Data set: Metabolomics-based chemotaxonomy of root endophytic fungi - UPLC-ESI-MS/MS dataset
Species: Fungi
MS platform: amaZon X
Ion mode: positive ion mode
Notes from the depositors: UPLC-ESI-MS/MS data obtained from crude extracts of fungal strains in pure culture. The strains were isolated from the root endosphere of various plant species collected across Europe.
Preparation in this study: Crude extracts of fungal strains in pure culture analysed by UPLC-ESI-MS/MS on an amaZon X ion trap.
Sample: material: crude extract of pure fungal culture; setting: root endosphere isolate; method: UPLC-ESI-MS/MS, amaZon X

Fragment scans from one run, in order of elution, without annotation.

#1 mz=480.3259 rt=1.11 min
large:
444.2326, 462.1948, 463.2031
medium:
398.1742, 416.2267, 426.2287, 427.1844, 445.2563, 464.2877
small:
378.1712, 399.2047, 401.1640, 408.2338

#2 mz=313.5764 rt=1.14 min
large:
175.0533, 190.8068, 217.2090, 230.1468, 239.0244, 247.0219, 253.1857, 256.9903, 267.1271, 269.3342, 276.9285, 278.1874, 279.0414, 285.2122, 295.1343, 297.1179, 301.8970, 302.2125
medium:
109.0347, 151.1571, 180.2095, 200.2115, 214.8965, 221.1469, 225.1166, 229.1147, 236.0844, 239.2180, 243.1344, 250.9905, 253.9051, 256.0409, 267.9594, 286.0532, 289.9594, 294.8342

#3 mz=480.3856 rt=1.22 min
large:
444.2182, 462.2216, 463.2064
medium:
398.3019, 416.2974, 426.2321, 445.2451
small:
399.2329, 401.2152, 464.2352

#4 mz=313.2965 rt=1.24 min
large:
102.8969, 108.9908, 123.1304, 135.0247, 153.1779, 172.1191, 173.1655, 175.2253, 176.2092, 183.1477, 219.1156, 222.0217, 225.2123, 227.2742, 228.1286, 231.0890, 239.1067, 249.1655, 253.2392, 254.0834, 255.9380, 268.0978, 272.0075, 279.1155, 295.1444, 295.9911, 307.3712
medium:
130.9906, 151.0524, 256.9803, 258.0845, 260.2089, 267.2272, 270.1387, 297.0529, 299.9844

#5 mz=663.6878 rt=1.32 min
large:
495.2698, 551.3218, 607.2867
medium:
496.2860, 536.9594, 552.2397, 553.3469, 608.1930, 608.4409, 609.2546, 617.2099, 621.0220, 629.7404, 646.6153, 647.0388
small:
318.1467, 349.0220, 382.1476, 441.1501, 503.4916, 551.8358, 554.0256, 573.9952, 574.7729, 581.8884, 591.8994, 606.6168, 607.5378, 609.4423, 637.1782, 643.9095, 647.5018, 649.9594

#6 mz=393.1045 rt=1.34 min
large:
148.9674, 267.1688, 268.1217, 269.1907, 373.2752
medium:
155.9906, 166.9784, 195.0952, 214.0711, 223.1884, 235.0223, 249.0571, 251.0980, 266.0820, 272.2103, 277.2098, 279.0621, 289.0552, 291.8712, 305.1721, 311.8979, 322.1083, 323.1497, 329.7129, 333.3716, 335.1635, 335.3488, 336.1191, 363.9600, 366.1945, 367.6789, 376.2798, 377.1863, 380.6775, 381.6567, 390.1420

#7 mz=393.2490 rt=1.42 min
large:
268.1021
medium:
134.1156, 148.9070, 171.0376, 179.1465, 199.0273, 212.0780, 222.8967, 231.9685, 235.1470, 237.0843, 243.1160, 251.1875, 259.1400, 266.1425, 266.9478, 269.0756, 270.1780, 278.0889, 280.0145, 306.9904, 311.2404, 329.7717, 335.1828, 352.1303, 355.9687, 369.4475, 374.2356, 375.0451, 376.3342, 376.9582, 377.2354, 377.4196, 380.1367, 382.9593, 389.2411

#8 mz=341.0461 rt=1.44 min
large:
119.1465, 172.0790, 175.0670, 202.9623, 205.2182, 213.2329, 259.1156, 265.0243, 270.1476, 280.9605, 285.2065, 293.2759, 300.1173, 322.3245, 323.1094
medium:
109.1313, 115.0844, 129.1155, 135.1308, 137.1157, 173.1155, 191.1469, 199.1816, 208.9909, 219.2723, 221.0844, 234.9591, 242.2720, 243.1786, 248.8985, 255.2089, 267.1597, 295.8883, 296.9420, 309.0842, 323.8339

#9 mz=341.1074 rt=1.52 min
large:
109.0869, 116.0844, 119.0844, 145.1745, 210.0844, 214.2092, 221.1228, 227.0988, 235.1522, 247.0139, 254.0842, 255.9592, 259.0856, 265.1878, 267.0821, 282.2813, 297.1354, 298.0617, 303.1470, 304.2274, 311.1468, 321.1937, 322.0840, 322.2961, 324.0221
medium:
175.1780, 177.1480, 200.0980, 224.9281, 251.2273, 262.0530, 268.1187, 283.1884, 285.3345, 308.0218, 323.3915

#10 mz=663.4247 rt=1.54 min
large:
551.2544, 607.3068, 608.3656
medium:
334.1026, 368.9929, 495.1143, 495.2859, 496.2070, 552.1113, 552.2927, 553.2438, 557.6789, 570.8976, 602.6644, 603.4901, 607.5730, 616.0237, 618.1127, 618.8306, 629.3798, 640.9306, 652.6784
small:
219.1155, 334.8030, 409.9282, 545.5842, 551.4740, 564.0541, 592.1169, 592.5234, 597.9518, 601.7717, 603.1157, 635.7717, 645.6171, 655.3033

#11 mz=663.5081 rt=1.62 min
large:
495.2057, 551.2704, 607.2985, 608.2544
medium:
336.1386, 381.8362, 411.4110, 494.7151, 496.1978, 535.8951, 551.7573, 552.2140, 552.9240, 553.5315, 573.9908, 599.0933, 604.1471, 615.8625, 619.0517, 622.4994, 623.2261, 627.7718, 646.4758
small:
305.3657, 362.0530, 492.9295, 518.0219, 571.7725, 598.6102, 606.4170, 608.5835, 610.8348, 622.0560, 643.7966, 646.6216, 647.0317

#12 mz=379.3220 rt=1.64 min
large:
157.0457, 253.2003, 318.9974, 333.1209, 334.1474, 360.0934, 361.1258, 363.2451
medium:
170.9805, 172.1470, 177.2094, 180.9281, 195.1152, 212.9905, 229.9905, 234.9597, 241.2345, 245.0842, 251.0537, 251.9907, 252.2306, 295.3045, 301.2100, 307.1238, 309.2247, 314.8969, 316.1364, 325.3656, 331.9320, 348.1156, 353.8045, 358.4398, 362.9283, 366.0529, 372.1468, 376.2727

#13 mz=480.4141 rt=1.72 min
large:
444.2441, 462.2166, 463.1893
medium:
378.1328, 398.2343, 401.1512, 416.3103, 426.2136, 445.2629
small:
399.2766, 427.1632, 464.1078

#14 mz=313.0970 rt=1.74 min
large:
109.0968, 123.0865, 143.1155, 191.0953, 197.0531, 217.0839, 239.1619, 247.2416, 251.1498, 255.2114, 257.2209, 294.2227, 294.9870, 295.2166, 296.0851, 297.1907, 298.2095
medium:
135.1159, 137.1157, 165.0842, 171.0213, 172.1512, 181.0219, 189.1467, 190.1467, 244.0531, 251.8657, 256.0125, 258.1367, 266.1202, 267.1329, 276.0418, 277.1478, 293.0306, 296.3154, 305.9280

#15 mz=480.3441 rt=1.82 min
large:
444.1970, 462.2203, 463.2284
medium:
240.0686, 398.2399, 426.2049, 445.2192, 464.2008
small:
225.0885, 278.1841, 378.1645, 408.1426, 416.1753, 417.1137, 419.1981, 434.3486, 446.2475, 461.1690

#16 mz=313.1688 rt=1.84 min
large:
109.1293, 117.1032, 196.9282, 201.8656, 253.0344, 255.9858, 267.1388, 272.1491, 276.0188, 283.0241, 294.1259, 295.2224
medium:
112.9588, 141.1155, 145.0526, 154.1469, 175.0218, 185.1466, 199.1159, 207.9177, 208.9785, 210.9971, 222.9281, 226.9630, 227.2148, 235.1154, 251.0529, 253.2702, 253.8658, 268.1119, 273.8657, 277.1039, 278.0218, 279.1467, 281.0032, 286.0219

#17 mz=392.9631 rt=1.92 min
large:
148.9895, 184.0700, 251.1809, 268.1544, 269.1957, 279.1097, 281.0414, 375.1297, 376.2252
medium:
149.1197, 149.8672, 166.9563, 187.0280, 206.9594, 209.0159, 211.1823, 212.1465, 213.1492, 249.1495, 258.0407, 260.0559, 261.0646, 267.1185, 278.7960, 280.2048, 331.9903, 333.1454, 335.1235, 345.8991, 348.7408, 352.2097, 355.0011, 369.8348, 373.0593, 377.3011, 387.6843

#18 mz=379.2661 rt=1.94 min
large:
134.9592, 159.1155, 195.0847, 223.0828, 295.1488, 334.1669, 363.4181
medium:
125.1468, 133.0201, 148.1156, 155.1213, 157.0400, 169.0470, 171.0936, 172.0849, 185.1646, 187.0849, 198.0231, 199.0840, 201.1479, 216.9969, 243.0594, 251.9905, 252.9652, 253.2605, 271.2084, 273.9907, 278.0532, 280.1550, 307.2346, 323.2719, 328.1157, 356.0224, 359.8032, 361.1896, 363.0967

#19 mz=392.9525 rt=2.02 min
large:
148.9587, 268.1673, 375.1785
medium:
145.0786, 149.0852, 149.9977, 173.0247, 203.2405, 209.0844, 211.1387, 224.9923, 249.2349, 250.1469, 256.7723, 257.7728, 260.7961, 265.1534, 267.1234, 269.2073, 278.0843, 278.8720, 279.0908, 303.1797, 305.1487, 306.9596, 314.0228, 322.0219, 322.3536, 335.2191, 355.0957, 371.9012, 373.9041, 374.1333, 376.2031, 377.1729, 378.1781

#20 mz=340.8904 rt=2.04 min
large:
145.1586, 242.9186, 253.0161, 265.1874, 269.1733, 283.1387, 286.1467, 305.1436, 311.9917, 321.1691, 322.0925, 323.2626
medium:
109.0747, 133.1438, 189.2094, 200.9280, 205.0842, 210.9906, 231.1537, 235.2090, 237.1144, 245.1821, 245.9600, 246.9595, 249.0533, 257.1782, 263.0215, 274.0219, 278.9354, 284.1779, 293.9443, 309.2688, 321.8691, 323.0439, 323.9643, 324.9280

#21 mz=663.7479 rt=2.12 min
large:
551.2604, 552.2483, 607.3021
medium:
495.2216, 496.2143, 599.6714, 608.3314, 609.0188, 609.3799, 616.8873, 617.1028, 618.1150, 646.7730
small:
246.2095, 337.0844, 388.9593, 437.3029, 439.1467, 483.0164, 497.1720, 502.1156, 536.0848, 562.9592, 565.0220, 579.7092, 601.1173, 601.9006, 644.5233, 644.8047, 648.9904, 649.3055

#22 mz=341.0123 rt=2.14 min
large:
165.1447, 322.2279, 323.1469, 325.1997
medium:
123.1468, 135.0842, 149.1050, 167.1156, 179.0842, 186.1156, 189.0784, 196.1470, 212.2719, 215.1720, 217.0216, 219.2407, 225.0734, 226.0219, 231.0651, 255.1783, 256.1155, 265.2019, 267.2722, 281.1180, 292.9032, 294.0852, 295.3033, 296.0350, 303.3343, 311.0845, 312.1155, 321.1984, 323.3335, 325.9908, 337.8035, 338.1512

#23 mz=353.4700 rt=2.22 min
large:
215.0010, 269.1970, 334.1324, 335.1321, 335.8975, 336.1121
medium:
121.9593, 165.0162, 183.9906, 189.0880, 193.1783, 194.9905, 195.9281, 204.0842, 207.1471, 211.0218, 211.9857, 216.9278, 229.2045, 236.8900, 253.1155, 255.8966, 257.7095, 261.1787, 280.0843, 305.1785, 308.0219, 309.0882, 316.8373, 327.9905, 333.4034, 335.2226, 336.8657, 337.2120, 338.9593, 344.1329

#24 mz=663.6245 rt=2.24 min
large:
551.2321, 552.2489, 607.2823, 608.3532
medium:
495.2437, 496.1089, 551.3553, 572.8290, 607.8625, 609.2783, 616.6277, 616.9332, 619.0217
small:
334.1418, 428.9594, 453.8080, 523.2089, 551.8655, 553.2741, 569.0216, 571.8969, 578.8999, 588.5530, 589.8982, 600.8210, 601.0602, 617.4366, 617.9631, 620.8660, 626.9355, 629.2100, 632.8343, 644.7030, 645.1669, 645.5689, 653.9915

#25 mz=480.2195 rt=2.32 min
large:
444.1641, 462.2029
medium:
378.2062, 398.2707, 401.2445, 408.2059, 426.1992, 445.2325, 463.2338
small:
399.1400, 402.1985, 416.1574, 417.2556

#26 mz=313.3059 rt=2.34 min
large:
108.9901, 111.1487, 123.1159, 138.1455, 138.9906, 145.1905, 155.0220, 174.0531, 178.0223, 183.0202, 196.0219, 198.1780, 199.1802, 200.1193, 201.1472, 213.0842, 221.1780, 227.0843, 229.1779, 234.9290, 235.7440, 239.2550, 248.9822, 252.1611, 253.0387, 253.8966, 266.8343, 267.1213, 269.1160, 270.1784, 279.9280, 284.9421, 293.9944, 295.1482, 295.3658, 297.0857

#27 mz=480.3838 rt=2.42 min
large:
444.2170, 462.2304
medium:
378.1078, 416.2121, 426.1656, 427.2253, 445.1864, 446.2543, 463.1763
small:
398.2530, 399.2151, 401.1750, 409.2058, 419.2633, 421.8478, 443.0953, 464.2737

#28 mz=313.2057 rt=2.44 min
large:
107.1339, 109.1182, 121.0707, 159.0788, 235.1324, 239.2164, 243.1924, 250.2405, 251.2343, 257.1275, 267.1335, 293.0146, 293.8694, 295.0176, 296.2065, 297.1357
medium:
123.1533, 135.0760, 136.9611, 153.0845, 172.1614, 196.9596, 213.9908, 218.2405, 225.0606, 227.2435, 239.9677, 252.0837, 265.9908, 266.2160, 268.0972, 268.9595, 281.1500, 295.9606, 298.0765, 302.7098

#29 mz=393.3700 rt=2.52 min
large:
268.1736, 269.1542, 352.1305, 376.3108, 377.0074, 377.2271
medium:
150.0800, 168.9595, 185.1313, 199.1088, 211.1051, 227.2723, 251.0476, 252.2719, 258.0188, 265.1470, 267.1556, 270.1434, 272.2715, 279.3055, 305.1647, 308.9214, 310.0817, 317.6782, 325.1780, 332.1199, 335.1159, 335.3209, 337.2020, 355.8364, 358.1161, 362.2720, 365.1494, 371.4300, 375.2907, 375.9778

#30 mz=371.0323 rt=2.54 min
large:
129.0319, 147.0660, 305.0846, 324.0181, 335.1468, 352.8280
medium:
130.0476, 143.0216, 174.0529, 192.9902, 205.2126, 205.9702, 221.0216, 230.2098, 258.9906, 259.1823, 263.0826, 265.1799, 294.6892, 297.0587, 307.1968, 311.2969, 312.2436, 326.1319, 326.9844, 334.2095, 337.0277, 345.6788, 349.3241, 353.1150, 353.9920, 354.9589, 355.1289, 356.0213, 363.8703, 369.2405

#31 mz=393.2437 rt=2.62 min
large:
251.1411, 259.0431, 267.1222, 268.1440, 269.1259, 374.1782, 375.1992, 377.2702
medium:
171.1468, 172.1182, 173.0186, 195.1166, 207.1039, 208.9911, 227.2718, 231.0532, 233.0335, 253.0546, 260.7136, 271.7628, 274.8342, 293.8970, 299.1205, 301.1155, 309.2019, 320.0841, 321.2764, 322.2469, 331.0535, 335.2046, 346.9285, 350.0859, 360.2116, 372.0184, 375.8494, 376.2653

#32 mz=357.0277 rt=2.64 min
large:
109.0419, 135.0903, 136.0531, 154.0034, 177.0867, 187.2094, 191.0529, 200.0533, 216.8745, 219.0952, 227.0213, 253.9463, 255.2564, 256.0529, 263.1050, 265.2585, 284.2405, 286.8998, 299.1625, 302.1155, 312.8044, 313.0568, 329.0659, 336.3660, 337.1346, 338.0870, 338.9989, 339.2397, 340.0476, 340.8659, 342.8967, 355.1351
medium:
248.2132, 272.0530, 294.2094, 343.3487

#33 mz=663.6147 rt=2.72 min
large:
551.2109, 552.2805, 607.3014
medium:
306.1779, 335.1788, 407.7718, 495.1843, 495.4453, 496.1963, 523.0573, 531.7754, 533.9161, 551.4227, 551.8970, 553.1963, 572.2061, 574.1217, 575.9595, 599.9183, 600.8038, 601.2724, 608.4337, 608.8368, 609.3881, 617.8036, 618.8779, 623.9282, 644.5616, 647.0562
small:
461.0216, 475.6781, 602.0531, 602.8967, 615.8685, 621.1468, 642.3362

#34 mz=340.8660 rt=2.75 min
large:
163.1322, 223.2303, 229.1528, 265.2336, 281.0598, 283.0235, 297.0923, 306.9329, 321.1480, 322.2632, 323.0493
medium:
125.1156, 150.0529, 152.1731, 161.0247, 175.1157, 177.1197, 191.0611, 202.9279, 203.1830, 207.9280, 234.2408, 236.9283, 241.0064, 243.0922, 245.1468, 249.0938, 251.1145, 259.0222, 285.2570, 292.8664, 297.8343, 304.9619, 313.2717, 324.3378, 327.0214

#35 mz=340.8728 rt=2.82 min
large:
137.1467, 149.0219, 154.9983, 159.1513, 176.8972, 187.8656, 204.0528, 209.0483, 215.2752, 225.1472, 230.8655, 233.9906, 237.0218, 243.1230, 247.2344, 248.7406, 259.1879, 263.0219, 267.1064, 269.2726, 277.1752, 282.2506, 283.0873, 284.2095, 293.1476, 294.8656, 307.9594, 309.9941, 311.2189, 318.8423, 319.7717, 321.8969, 322.2084, 323.1171, 324.0022, 325.2689

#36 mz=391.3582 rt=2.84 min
large:
149.0163, 166.9833, 229.0531, 268.1412, 297.0842, 305.6780, 364.0538, 367.1154, 372.1395, 375.2337, 387.0530
medium:
150.0527, 154.9283, 199.1466, 221.2719, 258.1927, 267.0220, 267.8354, 271.1153, 279.1439, 281.1165, 290.1467, 297.8656, 305.1543, 323.0347, 331.1183, 347.0524, 347.3602, 352.7899, 363.1638, 369.7093, 370.0578, 373.3968, 374.8395, 377.4594, 389.6638

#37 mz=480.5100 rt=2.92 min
large:
444.2228, 462.2000
medium:
401.1748, 426.1501, 445.2380, 463.1909, 464.1738
small:
170.0423, 378.2153, 379.1670, 408.1411, 461.1543

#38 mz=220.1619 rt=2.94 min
large:
106.9907, 124.0533, 129.0220, 199.0219, 202.0212
medium:
135.1744, 149.0838, 176.9242, 177.9887, 191.1139, 201.0833, 203.0862, 217.8006

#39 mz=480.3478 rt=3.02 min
large:
444.2335, 462.2491
medium:
327.0091, 426.1706, 427.1986, 445.1741, 463.3109, 464.2379
small:
317.1155, 384.1395, 408.0653, 416.2333, 461.0286, 472.7727

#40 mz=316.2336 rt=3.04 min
large:
102.1353
medium:
103.0990, 123.1415, 255.0521, 279.1004, 296.9396, 297.1680, 298.0970, 306.1155, 309.9331
small:
128.0908, 184.1987, 200.1156, 219.8968, 242.1137, 251.0844, 260.0272, 285.8998, 287.9656, 291.9139, 293.8499, 299.0610, 303.8980
